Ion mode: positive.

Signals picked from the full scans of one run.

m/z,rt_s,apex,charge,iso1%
112.957,436,1.3e1,-,-
102.014,436,1.5e1,-,-
130.969,437,6.3e1,-,-
128.954,437,5.2e1,-,-
113.968,437,6.0e1,-,-
184.980,437,1.5e1,-,-
186.954,438,4.6e1,-,-
100.513,438,1.6e1,-,-
128.954,439,5.2e1,-,-
241.872,439,1.2e1,-,-
154.990,439,1.8e1,-,-
130.009,441,2.1e1,-,-
115.968,441,1.9e1,-,-
112.964,441,1.7e1,-,-
171.990,441,1.7e1,-,-
139.985,442,1.6e1,-,-
159.960,442,1.1e1,-,-
111.987,442,2.2e1,-,-
112.020,443,3.5e1,-,-
141.962,443,4.6e1,-,-
154.991,443,1.7e1,-,-
100.512,444,1.5e1,-,-
110.021,445,2.3e1,-,-
473.105,445,1.4e1,-,-
169.980,445,1.3e1,-,-
433.081,445,1.3e1,-,-
186.954,446,5.2e1,-,-
145.934,449,1.6e1,-,-
154.986,449,1.9e1,-,-
211.122,450,1.9e1,-,-
323.066,451,3.6e1,-,-
147.119,451,5.8e1,-,-
283.050,451,3.0e1,-,-
100.513,451,1.5e1,-,-
294.120,452,2.2e1,-,-
111.986,452,2.1e1,-,-
169.975,452,2.0e1,-,-
158.002,452,3.8e1,-,-
238.061,452,2.7e1,-,-
612.251,453,7.2e1,-,-
259.200,454,2.5e1,-,-
389.145,454,4.2e1,-,-
125.099,454,1.8e1,-,-
363.281,454,1.1e1,-,-
389.137,455,3.7e1,-,-
133.105,455,3.7e1,-,-
179.145,455,2.6e1,-,-
710.359,455,2.6e1,-,-
768.244,455,1.7e1,-,-
107.089,455,1.7e1,-,-
589.407,455,1.6e1,-,-
720.352,456,5.1e1,-,-
1100.464,456,3.0e1,-,-
721.338,456,2.8e1,-,-
267.061,456,4.2e1,-,-
607.410,456,3.3e1,-,-
171.101,456,3.2e1,-,-
426.151,456,2.8e1,-,-
885.156,456,1.6e1,-,-
1462.395,456,1.2e1,-,-
376.285,457,7.4e1,1,21
362.273,457,6.1e1,-,-
348.260,457,5.7e1,-,-
1097.453,457,4.4e1,1,82
167.142,457,3.5e1,-,-
151.111,457,3.0e1,-,-
1044.544,457,2.9e1,-,-
596.248,457,2.8e1,-,-
390.152,457,1.7e1,-,-
159.120,457,7.4e1,-,-
186.958,458,3.4e1,-,-
158.006,458,2.2e1,-,-
323.072,458,1.4e1,-,-
600.269,459,4.2e1,-,-
569.316,459,2.6e1,-,-
601.272,459,4.4e1,-,-
133.106,460,4.5e1,-,-
270.075,461,3.7e1,-,-
105.073,461,3.2e1,-,-
121.107,461,3.4e1,-,-
751.238,461,1.7e1,-,-
452.197,462,3.6e1,-,-
310.076,462,3.5e1,-,-
267.102,462,6.4e1,-,-
133.103,462,5.6e1,-,-
480.204,462,4.6e1,-,-
135.119,462,4.6e1,-,-
749.241,462,4.0e1,-,-
536.110,462,2.8e1,-,-
273.069,463,4.6e1,-,-
123.082,463,2.5e1,-,-
277.072,463,2.3e1,-,-
237.140,463,6.5e1,-,-
119.089,463,6.1e1,-,-
121.103,463,3.5e1,-,-
107.087,463,1.9e1,-,-
115.081,463,1.7e1,-,-
1461.439,464,2.3e1,-,-
171.988,466,1.4e1,-,-
102.017,466,1.3e1,-,-
100.515,467,1.5e1,-,-
130.972,467,6.1e1,-,-
141.965,468,4.2e1,-,-
159.966,468,1.7e1,-,-
130.013,469,2.2e1,-,-
112.019,469,3.6e1,-,-
158.001,470,3.2e1,-,-
111.984,470,2.1e1,-,-
139.987,471,1.5e1,-,-
115.970,472,1.5e1,-,-
141.966,473,3.9e1,-,-
186.953,474,4.5e1,-,-
531.263,475,5.7e1,-,-
283.231,475,2.3e1,-,-
111.987,475,1.9e1,-,-
505.243,476,2.2e1,-,-
607.267,476,4.6e1,-,-
249.048,476,1.4e1,-,-
110.021,477,2.5e1,-,-
551.285,477,1.7e1,-,-
513.252,477,2.0e1,-,-
115.969,478,1.6e1,-,-
143.962,478,1.4e1,-,-
301.241,479,6.4e1,-,-
636.185,479,1.4e1,-,-
141.961,479,3.5e1,-,-
169.974,479,1.7e1,-,-
609.264,479,1.7e1,-,-
100.513,480,2.0e1,-,-
110.019,481,2.5e1,-,-
141.965,482,3.8e1,-,-
186.957,483,4.5e1,-,-
184.982,484,1.4e1,-,-
1461.597,485,2.7e1,-,-
143.040,486,1.2e1,-,-
169.980,487,1.6e1,-,-
115.968,487,1.8e1,-,-
159.964,487,1.4e1,-,-
130.011,491,2.7e1,-,-
149.025,491,2.3e1,-,-
102.022,491,1.8e1,-,-
158.004,492,3.6e1,-,-
154.992,492,1.8e1,-,-
143.961,493,1.7e1,-,-
145.928,493,1.8e1,-,-
141.963,494,4.1e1,-,-
115.970,495,1.8e1,-,-
169.975,495,1.6e1,-,-
128.954,496,5.9e1,-,-
110.022,496,2.6e1,-,-
139.992,498,2.0e1,-,-
102.017,498,1.5e1,-,-
130.970,499,6.1e1,-,-
186.958,499,4.6e1,-,-
113.968,500,6.5e1,-,-
228.193,500,5.6e1,-,-
159.965,500,1.6e1,-,-
141.965,501,4.5e1,-,-
111.986,501,2.5e1,-,-
110.021,502,2.0e1,-,-
141.959,502,4.1e1,-,-
250.167,503,1.5e1,-,-
113.018,503,1.4e1,-,-
100.512,503,1.8e1,-,-
159.960,505,1.3e1,-,-
171.992,505,1.4e1,-,-
169.980,507,1.6e1,-,-
111.523,507,1.4e1,-,-
130.008,507,1.6e1,-,-
186.957,508,4.4e1,-,-
130.969,508,5.7e1,-,-
100.516,508,1.3e1,-,-
130.971,509,5.4e1,-,-
265.095,509,2.9e1,-,-
110.019,510,2.0e1,-,-
182.981,510,1.9e1,-,-
265.101,511,3.8e1,-,-
169.976,511,1.8e1,-,-
141.961,512,4.3e1,1,16
158.004,512,3.9e1,-,-
171.991,512,1.4e1,-,-
130.011,514,2.1e1,-,-
154.991,514,1.6e1,-,-
100.513,516,1.9e1,-,-
154.987,516,1.6e1,-,-
265.097,518,2.2e1,-,-
159.967,518,1.7e1,-,-
128.956,519,5.6e1,-,-
139.990,519,2.0e1,-,-
130.013,519,1.6e1,-,-
158.001,520,3.7e1,-,-
102.021,520,1.5e1,-,-
115.969,520,1.5e1,-,-
186.955,521,4.4e1,-,-
110.022,522,2.9e1,-,-
128.955,523,5.2e1,-,-
130.011,523,1.9e1,-,-
158.005,524,2.6e1,-,-
100.510,524,1.6e1,-,-
139.995,524,1.3e1,-,-
274.276,524,1.1e1,-,-
112.966,525,1.9e1,-,-
171.988,525,1.2e1,-,-
100.515,526,1.4e1,-,-
115.968,527,2.3e1,-,-
143.961,527,1.1e1,-,-
171.991,528,1.3e1,-,-
184.985,529,1.6e1,-,-
141.963,530,5.0e1,-,-
100.514,531,2.2e1,-,-
111.985,531,2.0e1,-,-
115.969,532,2.4e1,-,-
130.972,533,5.0e1,-,-
112.522,533,1.2e1,-,-
186.953,534,4.6e1,-,-
184.984,534,1.4e1,-,-
111.521,535,1.8e1,-,-
158.005,537,3.5e1,-,-
111.988,537,2.8e1,-,-
158.001,537,2.9e1,-,-
139.987,539,2.7e1,-,-
130.010,541,1.7e1,-,-
110.020,542,2.3e1,-,-
440.071,542,1.3e1,-,-
419.198,543,4.7e1,-,-
797.279,543,1.7e1,-,-
186.953,543,3.8e1,-,-
147.068,543,2.5e1,-,-
281.093,544,5.9e1,-,-
791.326,544,4.6e1,-,-
475.220,544,4.2e1,-,-
102.015,544,1.2e1,-,-
827.204,544,2.1e1,-,-
488.239,545,3.3e1,-,-
489.073,545,2.5e1,-,-
826.191,545,2.3e1,-,-
486.068,546,5.5e1,-,-
115.966,546,1.8e1,-,-
139.991,546,1.4e1,-,-
241.879,546,1.3e1,-,-
130.010,547,1.9e1,-,-
281.088,548,4.7e1,-,-
811.237,548,1.9e1,-,-
369.154,549,4.5e1,-,-
488.233,549,3.1e1,-,-
154.994,549,1.7e1,-,-
235.002,549,1.4e1,-,-
288.279,550,3.1e1,-,-
102.017,553,1.4e1,-,-
128.954,553,4.4e1,-,-
158.002,553,3.5e1,-,-
143.961,554,1.8e1,-,-
156.979,554,1.4e1,-,-
433.229,556,1.6e1,-,-
171.998,556,1.3e1,-,-
130.969,557,4.9e1,-,-
139.992,557,2.1e1,-,-
432.213,558,3.7e1,-,-
409.141,558,1.7e1,-,-
241.877,559,1.5e1,-,-
141.965,560,4.3e1,-,-
143.961,560,1.3e1,-,-
110.022,561,3.2e1,-,-
139.987,561,1.8e1,-,-
130.013,562,1.8e1,-,-
228.266,563,2.0e1,-,-
288.277,563,1.3e1,-,-
102.021,564,1.5e1,-,-
130.010,564,2.2e1,-,-
158.006,566,3.2e1,-,-
110.024,567,2.4e1,-,-
100.516,568,2.1e1,-,-
111.993,568,1.8e1,-,-
112.976,568,1.1e1,-,-
169.975,570,1.3e1,-,-
143.968,571,1.4e1,-,-
100.513,571,2.3e1,-,-
128.954,572,3.6e1,-,-
114.973,575,1.5e1,-,-
141.959,576,3.5e1,-,-
110.022,576,3.2e1,-,-
113.018,576,1.5e1,-,-
387.160,576,1.1e1,-,-
158.004,576,3.6e1,-,-
130.969,578,4.2e1,-,-
111.521,578,1.5e1,-,-
186.954,578,4.9e1,-,-
113.968,579,5.7e1,-,-
128.954,579,4.8e1,-,-
115.969,580,2.3e1,-,-
130.011,584,1.9e1,-,-
143.961,585,1.6e1,-,-
110.021,586,2.5e1,-,-
111.986,586,2.1e1,-,-
159.967,588,1.6e1,-,-
184.982,588,1.6e1,-,-
141.958,589,3.7e1,-,-
111.526,589,1.7e1,-,-
169.977,589,1.3e1,-,-
275.186,590,1.1e1,-,-
128.955,592,4.1e1,-,-
158.005,592,3.5e1,-,-
115.970,592,2.0e1,-,-
110.023,593,2.8e1,-,-
159.966,593,1.2e1,-,-
113.018,594,1.1e1,-,-
186.954,594,3.8e1,-,-
154.992,594,1.3e1,-,-
111.989,594,1.2e1,-,-
183.076,595,4.7e1,-,-
183.079,595,5.0e1,-,-
111.523,595,1.8e1,-,-
102.016,595,1.5e1,-,-
112.963,596,1.3e1,-,-
140.992,597,1.1e1,-,-
113.966,599,4.8e1,-,-
130.010,599,1.9e1,-,-
446.224,601,3.3e1,-,-
115.968,601,2.3e1,-,-
523.242,601,1.5e1,-,-
437.172,602,1.8e1,-,-
100.514,602,2.4e1,-,-
416.197,603,1.5e1,-,-
184.987,603,2.3e1,-,-
110.021,605,3.5e1,-,-
461.245,605,2.3e1,-,-
113.020,606,1.1e1,-,-
318.288,606,3.6e1,-,-
143.963,606,1.9e1,-,-
139.987,606,1.9e1,-,-
115.966,607,2.3e1,-,-
241.879,607,1.4e1,-,-
416.192,607,1.2e1,-,-
158.005,608,3.2e1,-,-
461.252,608,1.6e1,-,-
111.987,608,1.7e1,-,-
111.521,609,1.6e1,-,-
143.969,610,1.2e1,-,-
113.970,611,5.6e1,-,-
130.972,611,3.0e1,-,-
100.514,611,2.7e1,-,-
115.970,611,1.9e1,-,-
135.117,611,1.9e1,-,-
154.986,611,1.4e1,-,-
1032.460,612,2.7e1,-,-
139.987,612,2.5e1,-,-
169.977,612,1.2e1,-,-
360.295,613,6.7e1,-,-
184.983,613,1.9e1,-,-
404.321,614,2.1e1,-,-
367.131,615,6.5e1,-,-
366.129,615,4.1e1,-,-
498.282,615,3.9e1,-,-
346.283,615,7.0e1,-,-
335.243,615,4.9e1,-,-
141.961,615,3.7e1,-,-
515.287,615,2.8e1,-,-
695.348,616,6.5e1,-,-
261.211,616,5.2e1,-,-
186.952,616,2.7e1,-,-
115.970,616,2.0e1,-,-
335.238,617,5.9e1,-,-
261.215,617,5.4e1,-,-
111.519,617,1.9e1,-,-
156.978,618,1.1e1,-,-
571.202,618,2.1e1,-,-
1033.443,618,1.6e1,-,-
677.324,619,4.2e1,-,-
705.281,619,2.9e1,-,-
143.959,619,1.6e1,-,-
704.795,619,1.6e1,-,-
382.239,619,1.2e1,-,-
701.290,619,7.6e1,-,-
368.126,619,3.5e1,-,-
569.204,619,1.5e1,-,-
731.233,620,6.9e1,-,-
381.243,620,5.8e1,-,-
1032.424,620,2.1e1,-,-
367.130,621,7.3e1,2,43
404.318,621,5.6e1,-,-
515.279,621,2.6e1,-,-
732.246,621,2.4e1,-,-
704.282,621,2.2e1,2,68
309.199,621,1.2e1,-,-
128.958,621,3.1e1,-,-
733.215,621,2.0e1,-,-
113.017,622,1.4e1,-,-
261.214,622,5.3e1,-,-
366.132,622,3.9e1,-,-
130.014,622,1.5e1,-,-
130.970,623,3.1e1,-,-
130.011,623,1.8e1,-,-
354.259,623,6.3e1,-,-
117.963,623,1.5e1,-,-
573.199,623,1.4e1,-,-
515.297,624,2.8e1,-,-
243.205,624,1.8e1,-,-
498.270,624,4.2e1,-,-
184.985,624,2.1e1,-,-
478.247,624,1.9e1,-,-
